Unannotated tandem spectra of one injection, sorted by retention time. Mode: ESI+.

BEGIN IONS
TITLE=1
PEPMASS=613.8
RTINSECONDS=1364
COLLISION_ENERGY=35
596.1 998
550.4 999
487.9 195
443.3 996
389.3 677
206.3 294
186.1 120
END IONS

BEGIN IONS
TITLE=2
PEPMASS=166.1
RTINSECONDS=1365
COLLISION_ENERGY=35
149.0 84
120.0 999
END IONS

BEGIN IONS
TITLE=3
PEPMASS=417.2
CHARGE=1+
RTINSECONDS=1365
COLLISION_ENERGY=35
402.4 627
401.3 982
400.5 127
383.4 59
382.4 91
359.3 81
306.2 359
305.2 999
304.2 474
289.2 80
288.3 331
287.2 424
286.2 187
270.1 39
269.4 93
243.2 48
242.1 92
241.2 51
228.1 44
227.3 45
158.2 55
157.0 144
END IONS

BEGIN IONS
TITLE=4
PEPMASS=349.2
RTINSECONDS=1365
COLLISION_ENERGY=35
332.2 524
331.2 999
199.9 60
150.1 45
END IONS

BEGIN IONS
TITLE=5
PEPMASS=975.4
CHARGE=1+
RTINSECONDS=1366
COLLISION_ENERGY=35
803.1 742
740.5 999
479.5 478
END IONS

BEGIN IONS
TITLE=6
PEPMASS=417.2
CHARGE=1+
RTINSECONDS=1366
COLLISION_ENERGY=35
402.4 424
401.3 999
400.6 78
382.3 56
358.6 55
306.3 281
305.2 612
304.2 355
289.3 115
288.2 245
287.2 482
286.2 212
271.2 55
270.2 135
269.1 58
243.1 91
242.1 112
241.1 73
228.2 62
227.2 87
158.1 96
157.1 119
END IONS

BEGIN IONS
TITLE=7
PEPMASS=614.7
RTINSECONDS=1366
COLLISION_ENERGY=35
595.2 999
538.1 353
478.1 157
469.9 935
440.0 197
317.3 117
END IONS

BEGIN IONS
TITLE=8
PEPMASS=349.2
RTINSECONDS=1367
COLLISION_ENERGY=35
332.2 589
331.2 999
200.1 43
150.0 70
END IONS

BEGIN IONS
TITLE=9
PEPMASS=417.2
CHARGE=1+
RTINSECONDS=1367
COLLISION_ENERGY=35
401.3 999
400.3 413
399.4 38
382.5 74
381.5 35
359.2 38
358.3 74
305.2 695
304.2 746
288.2 89
287.1 365
286.2 332
270.3 75
269.3 87
242.3 72
241.2 104
227.1 63
175.1 30
158.1 64
157.1 117
END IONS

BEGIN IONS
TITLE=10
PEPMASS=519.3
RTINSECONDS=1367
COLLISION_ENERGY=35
502.5 182
501.3 175
483.9 90
447.3 106
429.3 73
406.4 76
382.3 74
374.6 53
370.3 882
354.2 35
352.3 65
316.2 66
285.2 37
278.1 999
261.0 238
260.2 823
243.0 38
242.1 183
222.1 47
214.3 121
213.2 150
197.0 42
END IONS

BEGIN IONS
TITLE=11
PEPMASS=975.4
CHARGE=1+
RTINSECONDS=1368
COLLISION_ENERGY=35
957.4 999
837.2 147
614.1 111
398.8 185
END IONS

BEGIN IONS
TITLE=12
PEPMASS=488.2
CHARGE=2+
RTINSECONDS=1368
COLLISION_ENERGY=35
771.9 744
754.2 682
519.2 117
497.1 419
479.1 999
470.4 76
465.8 93
439.2 88
400.0 48
382.1 40
371.4 41
370.8 74
348.6 36
328.3 46
315.7 59
293.9 74
276.0 90
241.2 81
229.2 50
221.8 55
204.0 954
167.8 296
END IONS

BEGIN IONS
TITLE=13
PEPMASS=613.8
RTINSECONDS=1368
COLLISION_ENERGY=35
577.3 410
550.2 360
549.4 999
464.1 344
461.2 245
447.0 770
366.2 978
274.2 472
END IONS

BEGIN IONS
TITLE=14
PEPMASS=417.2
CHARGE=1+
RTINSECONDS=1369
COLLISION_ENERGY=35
401.3 762
400.3 832
399.6 89
382.3 51
381.3 53
359.3 35
358.2 43
305.2 516
304.2 999
288.3 127
287.2 376
286.2 389
270.2 62
269.2 103
244.2 30
243.2 39
242.1 34
241.1 83
227.1 100
226.2 32
175.1 37
157.1 130
END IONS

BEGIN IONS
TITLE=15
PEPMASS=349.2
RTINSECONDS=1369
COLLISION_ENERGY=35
332.2 743
331.2 999
150.1 105
END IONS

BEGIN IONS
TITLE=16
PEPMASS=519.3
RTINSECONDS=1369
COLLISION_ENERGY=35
502.4 124
501.5 138
484.4 128
483.7 98
447.3 101
429.3 193
417.3 54
416.3 62
406.2 115
388.3 51
372.2 58
370.4 851
352.9 46
352.2 106
298.3 65
285.3 58
278.1 999
261.2 438
260.2 843
242.2 231
213.2 50
167.2 52
END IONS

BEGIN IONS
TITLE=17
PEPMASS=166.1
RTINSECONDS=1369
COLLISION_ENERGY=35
148.9 98
119.9 999
END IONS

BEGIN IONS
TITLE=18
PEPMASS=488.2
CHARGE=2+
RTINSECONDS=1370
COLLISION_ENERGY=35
784.7 145
772.4 999
754.1 668
700.1 279
586.8 221
497.2 869
479.2 861
441.7 387
440.3 113
294.2 337
276.4 70
214.0 41
204.1 869
186.1 65
147.1 58
END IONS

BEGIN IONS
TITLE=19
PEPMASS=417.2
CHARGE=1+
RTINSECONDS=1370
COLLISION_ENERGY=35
401.3 615
400.3 822
399.4 67
382.3 43
381.3 56
359.4 42
358.3 60
305.2 411
304.2 999
288.3 63
287.2 344
286.3 421
270.2 47
269.2 121
242.2 43
241.2 118
227.2 76
158.0 36
157.1 120
140.1 33
END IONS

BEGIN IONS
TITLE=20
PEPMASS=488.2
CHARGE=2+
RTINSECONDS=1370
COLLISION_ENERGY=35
772.6 46
772.0 999
754.3 72
753.7 114
700.0 33
682.3 76
497.2 181
496.4 47
479.2 477
445.2 34
393.3 48
357.0 56
355.9 39
298.2 42
276.3 105
221.8 77
204.1 595
186.1 89
168.1 111
END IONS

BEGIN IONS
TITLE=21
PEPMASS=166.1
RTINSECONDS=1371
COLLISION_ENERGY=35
148.9 85
119.9 999
END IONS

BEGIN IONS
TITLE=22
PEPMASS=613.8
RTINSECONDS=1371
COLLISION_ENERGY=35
569.5 506
550.6 251
509.3 204
501.4 773
297.2 215
270.3 429
201.8 999
END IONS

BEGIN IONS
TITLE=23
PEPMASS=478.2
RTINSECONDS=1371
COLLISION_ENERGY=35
461.3 245
460.2 999
443.2 66
425.1 35
331.1 216
314.2 135
313.2 39
279.3 252
200.1 99
148.0 67
END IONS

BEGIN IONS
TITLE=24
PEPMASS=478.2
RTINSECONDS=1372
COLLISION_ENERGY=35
461.2 147
460.3 999
443.2 45
442.2 38
331.1 332
314.1 124
279.1 293
261.1 65
200.1 67
148.0 49
END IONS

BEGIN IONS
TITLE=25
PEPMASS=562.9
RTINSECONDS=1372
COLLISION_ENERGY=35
545.3 999
544.3 532
535.5 131
529.3 600
528.3 266
524.4 464
502.5 500
491.2 288
490.4 370
489.2 526
475.8 116
473.3 221
472.3 764
431.3 123
402.4 157
377.2 175
373.9 207
360.7 342
359.4 205
352.3 171
341.1 517
315.1 133
END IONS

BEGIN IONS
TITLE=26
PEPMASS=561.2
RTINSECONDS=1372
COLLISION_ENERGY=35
550.3 127
544.4 169
543.3 999
525.3 75
501.2 32
494.6 47
489.2 221
471.3 190
460.3 233
453.3 61
452.6 32
418.5 47
372.2 79
358.3 268
340.1 88
203.0 77
END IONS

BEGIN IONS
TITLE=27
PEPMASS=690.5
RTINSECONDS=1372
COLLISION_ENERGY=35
654.4 313
632.1 337
629.6 567
621.7 74
615.6 999
589.1 164
571.4 348
570.3 143
563.3 237
550.2 220
541.5 386
511.4 85
500.0 305
466.1 171
412.4 66
355.1 59
345.5 237
313.2 265
210.1 122
END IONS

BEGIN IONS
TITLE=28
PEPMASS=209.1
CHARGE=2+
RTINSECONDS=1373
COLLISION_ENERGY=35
286.2 509
200.1 999
190.9 66
186.0 322
177.1 64
132.0 81
END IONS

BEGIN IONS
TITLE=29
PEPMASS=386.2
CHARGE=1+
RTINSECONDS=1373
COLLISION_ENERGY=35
378.3 52
377.2 111
373.9 45
371.5 46
313.0 79
213.7 51
173.0 999
END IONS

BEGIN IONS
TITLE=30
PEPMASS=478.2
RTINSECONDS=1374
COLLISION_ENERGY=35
461.3 140
460.3 999
443.3 72
407.2 38
331.2 185
314.2 151
279.1 235
260.9 58
200.2 52
148.1 34
END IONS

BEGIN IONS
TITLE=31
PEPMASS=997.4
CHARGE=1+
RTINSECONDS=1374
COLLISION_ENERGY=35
979.5 152
907.3 308
889.4 80
794.5 36
704.4 999
519.4 373
501.3 599
429.2 57
411.3 35
351.2 51
END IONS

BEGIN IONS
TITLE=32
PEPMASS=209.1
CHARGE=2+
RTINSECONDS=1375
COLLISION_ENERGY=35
286.1 454
200.0 999
190.9 32
186.0 262
177.1 72
132.1 64
END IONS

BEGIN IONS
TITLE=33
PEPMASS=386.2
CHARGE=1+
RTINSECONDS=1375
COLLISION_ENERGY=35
377.6 59
376.7 76
374.3 41
214.1 87
173.1 999
END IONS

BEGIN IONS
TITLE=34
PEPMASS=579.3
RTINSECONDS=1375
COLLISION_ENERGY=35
562.5 110
561.3 769
543.5 999
526.5 79
525.4 151
510.0 50
496.6 64
490.3 73
489.3 49
484.4 106
470.1 52
466.5 204
465.8 38
459.5 849
448.4 148
436.4 78
430.4 37
417.4 608
400.4 65
398.4 83
356.3 190
338.2 58
END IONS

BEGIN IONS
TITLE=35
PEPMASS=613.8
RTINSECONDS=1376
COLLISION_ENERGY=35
594.7 967
552.1 548
550.5 999
497.4 715
486.2 445
482.0 264
452.4 264
447.2 712
375.9 283
END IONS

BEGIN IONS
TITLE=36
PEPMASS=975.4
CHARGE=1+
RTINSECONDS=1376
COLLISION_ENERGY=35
957.4 128
938.1 101
862.5 187
827.2 287
815.1 335
682.0 999
619.1 205
497.2 181
479.3 109
318.6 115
END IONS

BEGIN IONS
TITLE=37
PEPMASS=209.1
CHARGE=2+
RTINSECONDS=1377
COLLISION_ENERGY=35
286.2 484
200.0 999
191.0 42
186.0 246
177.1 48
132.0 67
86.0 33
END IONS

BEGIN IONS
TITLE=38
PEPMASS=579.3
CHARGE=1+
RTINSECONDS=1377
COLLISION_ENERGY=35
562.4 83
561.4 631
544.4 120
543.3 999
526.4 157
525.3 54
510.1 45
490.4 76
484.1 79
466.3 246
460.3 33
459.3 735
448.3 187
436.3 125
430.5 39
417.5 655
400.4 36
398.2 69
356.3 171
338.2 44
319.2 43
267.2 36
END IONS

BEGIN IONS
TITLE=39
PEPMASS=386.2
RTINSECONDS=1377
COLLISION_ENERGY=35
376.9 169
369.2 35
368.1 45
342.0 56
214.1 83
173.1 999
END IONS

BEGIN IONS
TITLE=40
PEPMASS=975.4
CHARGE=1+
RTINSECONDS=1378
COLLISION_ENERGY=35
957.5 210
939.0 599
754.1 272
705.0 231
703.9 113
682.3 999
478.8 200
END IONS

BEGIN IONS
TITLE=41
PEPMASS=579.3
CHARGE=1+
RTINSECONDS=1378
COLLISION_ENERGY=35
561.3 445
544.4 110
543.4 999
526.5 173
525.4 147
508.3 41
495.3 60
484.3 78
466.4 307
459.4 682
448.4 60
441.4 42
436.4 138
417.4 586
398.6 54
356.4 229
338.5 63
225.1 54
END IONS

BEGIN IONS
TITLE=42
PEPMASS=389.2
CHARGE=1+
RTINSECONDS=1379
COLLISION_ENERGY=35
371.2 999
147.0 112
END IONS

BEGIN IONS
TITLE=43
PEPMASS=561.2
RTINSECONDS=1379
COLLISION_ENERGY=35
544.5 46
543.3 999
489.4 141
471.2 356
460.4 31
453.3 46
358.3 108
340.2 166
268.1 46
243.9 41
END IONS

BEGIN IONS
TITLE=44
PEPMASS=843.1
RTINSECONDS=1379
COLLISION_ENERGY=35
825.5 239
807.2 432
741.9 157
667.4 707
647.9 267
628.1 679
494.4 514
417.7 999
304.8 322
290.4 503
END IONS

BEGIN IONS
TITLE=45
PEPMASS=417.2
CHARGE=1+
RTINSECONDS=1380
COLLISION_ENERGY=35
400.3 898
399.2 60
381.3 82
358.2 42
304.2 999
287.3 165
286.2 392
269.2 119
243.1 30
241.2 109
227.1 66
157.1 65
END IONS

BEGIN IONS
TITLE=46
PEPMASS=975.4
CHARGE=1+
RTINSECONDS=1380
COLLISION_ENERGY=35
957.6 999
913.0 349
884.5 205
864.1 855
859.2 376
800.2 449
772.3 165
763.5 378
744.0 152
742.8 224
682.3 278
651.9 166
515.2 114
497.3 726
488.9 288
479.1 777
372.3 615
END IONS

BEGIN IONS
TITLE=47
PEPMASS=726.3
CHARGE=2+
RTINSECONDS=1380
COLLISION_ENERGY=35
1248.6 120
1231.1 80
1230.5 630
1213.5 270
1195.5 43
1088.9 42
1045.4 492
902.8 49
717.4 197
708.8 198
671.9 44
625.1 368
616.6 68
615.8 999
606.9 300
597.7 66
594.8 40
588.5 101
577.4 308
562.3 133
541.2 38
523.3 172
END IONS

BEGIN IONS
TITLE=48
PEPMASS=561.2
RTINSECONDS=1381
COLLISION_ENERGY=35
543.3 999
489.3 219
472.3 33
471.4 421
460.2 93
453.3 98
443.9 45
398.3 38
366.4 48
362.2 31
358.3 40
340.2 70
268.1 43
250.2 32
END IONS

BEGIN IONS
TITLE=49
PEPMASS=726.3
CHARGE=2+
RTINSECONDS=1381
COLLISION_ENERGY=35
1249.6 92
1248.5 120
1231.7 195
1230.6 323
1046.7 300
1045.6 630
902.6 47
717.5 301
709.0 82
708.4 58
625.0 356
618.7 40
616.0 999
606.8 91
598.0 87
589.0 45
577.5 461
563.1 69
524.0 66
523.3 233
460.3 75
204.0 36
END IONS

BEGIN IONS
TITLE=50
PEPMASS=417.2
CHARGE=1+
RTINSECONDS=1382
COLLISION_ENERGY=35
400.3 874
399.5 140
381.3 66
358.2 90
304.2 999
287.2 147
286.2 409
269.3 116
243.1 36
241.2 89
227.2 65
226.5 33
157.0 96
END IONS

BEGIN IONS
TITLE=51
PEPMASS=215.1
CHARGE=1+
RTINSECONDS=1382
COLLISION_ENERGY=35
115.9 999
END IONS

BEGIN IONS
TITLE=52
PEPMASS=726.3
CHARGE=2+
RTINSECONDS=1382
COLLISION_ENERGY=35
1248.7 122
1230.7 600
1229.8 52
1213.7 65
1212.6 58
1045.7 860
902.5 56
790.8 63
717.5 159
708.8 175
624.9 236
615.8 999
607.6 77
606.9 151
598.1 197
577.4 509
568.2 40
562.3 59
551.5 35
546.3 46
523.4 225
452.1 40
END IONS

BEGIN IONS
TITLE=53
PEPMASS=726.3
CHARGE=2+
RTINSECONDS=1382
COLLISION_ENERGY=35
1249.7 42
1248.7 86
1231.7 157
1230.7 227
1213.7 90
1046.6 151
1045.7 251
1028.6 36
974.3 33
888.6 43
717.4 140
709.0 147
625.7 35
625.0 154
616.0 999
607.6 48
606.8 99
577.7 285
563.0 35
524.0 40
523.4 74
221.8 62
END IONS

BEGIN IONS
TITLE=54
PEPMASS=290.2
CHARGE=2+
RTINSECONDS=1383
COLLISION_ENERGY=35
417.3 34
281.1 946
272.2 999
248.2 116
END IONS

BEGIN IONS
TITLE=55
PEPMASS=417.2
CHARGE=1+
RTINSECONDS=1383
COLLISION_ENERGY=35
400.3 879
399.3 100
381.2 90
358.3 59
304.2 999
287.2 185
286.2 397
269.1 117
241.1 72
227.1 82
203.1 50
157.1 93
END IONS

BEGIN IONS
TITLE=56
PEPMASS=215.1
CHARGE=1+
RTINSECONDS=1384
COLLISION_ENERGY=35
115.9 999
END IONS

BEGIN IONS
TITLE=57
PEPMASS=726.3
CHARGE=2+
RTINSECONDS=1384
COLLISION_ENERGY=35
1248.5 147
1231.8 56
1230.6 520
1229.5 33
1213.2 85
1212.5 35
1088.8 33
1045.5 366
1043.9 34
1029.8 35
894.6 80
717.2 35
708.6 115
624.9 269
617.6 55
615.8 999
606.8 136
598.1 58
589.0 32
577.2 190
523.3 181
460.3 48
END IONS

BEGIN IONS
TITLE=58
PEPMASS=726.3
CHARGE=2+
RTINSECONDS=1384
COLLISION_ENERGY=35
1249.4 73
1248.7 64
1231.6 171
1230.6 446
1214.7 36
1046.6 154
1045.7 232
1044.6 84
902.5 68
893.8 36
717.3 246
709.0 170
625.8 62
625.0 175
616.1 999
607.6 98
606.8 93
598.7 36
598.0 68
578.0 36
577.3 236
523.3 61
END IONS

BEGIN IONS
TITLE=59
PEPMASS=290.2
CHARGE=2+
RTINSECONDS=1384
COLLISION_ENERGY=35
281.1 999
274.7 53
272.2 916
271.5 62
248.2 56
215.0 52
END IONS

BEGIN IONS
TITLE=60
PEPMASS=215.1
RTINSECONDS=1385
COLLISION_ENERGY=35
116.0 999
END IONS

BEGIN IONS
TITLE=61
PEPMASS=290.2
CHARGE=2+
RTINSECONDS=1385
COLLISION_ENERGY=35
281.1 999
272.1 557
248.2 45
247.5 42
215.0 32
END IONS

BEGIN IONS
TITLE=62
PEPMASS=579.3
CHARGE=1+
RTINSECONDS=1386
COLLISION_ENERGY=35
562.5 215
561.3 737
544.4 381
543.4 999
527.4 48
526.5 112
525.6 63
484.3 112
467.5 51
466.3 333
460.4 114
459.3 850
449.4 52
448.4 224
436.3 113
430.4 54
418.4 157
417.3 709
400.3 65
398.4 92
357.2 61
356.1 196
END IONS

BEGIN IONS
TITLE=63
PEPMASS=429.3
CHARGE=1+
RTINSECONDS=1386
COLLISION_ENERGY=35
419.8 62
412.7 46
411.9 134
356.1 33
354.3 109
279.3 39
245.2 55
244.2 40
215.2 999
END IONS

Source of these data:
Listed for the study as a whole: food metagenome, blank sample
Instrument: LTQ-FT (Thermo Fisher Scientific)
Sample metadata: food: Cheese (Parmesan); organism: food metagenome
Dataset: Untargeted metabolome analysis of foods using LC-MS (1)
